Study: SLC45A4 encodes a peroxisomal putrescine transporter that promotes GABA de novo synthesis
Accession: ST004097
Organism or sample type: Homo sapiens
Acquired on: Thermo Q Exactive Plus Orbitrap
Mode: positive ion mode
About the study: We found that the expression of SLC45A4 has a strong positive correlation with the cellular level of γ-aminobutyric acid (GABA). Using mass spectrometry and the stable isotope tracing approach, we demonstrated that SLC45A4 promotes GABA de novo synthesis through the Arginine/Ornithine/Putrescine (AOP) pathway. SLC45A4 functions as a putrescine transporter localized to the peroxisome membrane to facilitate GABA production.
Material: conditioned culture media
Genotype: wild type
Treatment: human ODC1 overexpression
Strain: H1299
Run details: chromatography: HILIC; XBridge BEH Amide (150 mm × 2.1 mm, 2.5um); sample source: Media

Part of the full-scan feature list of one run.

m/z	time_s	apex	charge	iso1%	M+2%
415.278	412	5.2e4	-	-	-
201.026	412	4.8e4	-	-	-
206.078	412	9.4e4	-	-	-
208.133	412	4.5e4	-	-	-
194.103	412	2.5e5	-	-	-
230.248	412	4.5e4	-	-	-
106.087	413	2.5e5	-	-	-
176.092	413	6.7e4	-	-	-
87.067	413	5.3e4	-	-	-
154.005	413	4.3e4	-	-	-
157.170	413	9.3e4	-	-	-
129.077	414	1.7e5	-	-	-
100.087	414	1.3e5	-	-	-
138.066	414	4.9e4	-	-	-
182.032	414	2.2e5	-	-	-
125.082	414	5.2e4	-	-	-
166.052	414	9.0e4	-	-	-
260.044	414	5.0e4	-	-	-
279.920	414	4.9e4	-	-	-
184.133	414	4.8e4	-	-	-
593.905	414	4.6e4	-	-	-
225.072	415	1.3e5	-	-	-
366.140	415	9.2e4	-	-	-
256.014	415	9.1e4	-	-	-
264.144	415	4.9e4	-	-	-
533.884	415	1.1e5	-	-	-
201.997	415	1.0e5	-	-	-
164.030	415	8.3e4	-	-	-
556.885	415	5.2e4	-	-	-
574.912	415	2.5e5	1	30	48
535.884	415	1.8e5	-	-	-
573.912	415	1.4e5	-	-	-
610.932	415	1.2e5	-	-	-
406.280	415	1.1e5	-	-	-
619.883	415	1.0e5	-	-	-
512.896	415	7.5e4	-	-	-
242.023	415	7.3e4	-	-	-
495.869	415	5.6e4	-	-	-
568.922	415	5.1e4	-	-	-
76.076	415	4.7e4	-	-	-
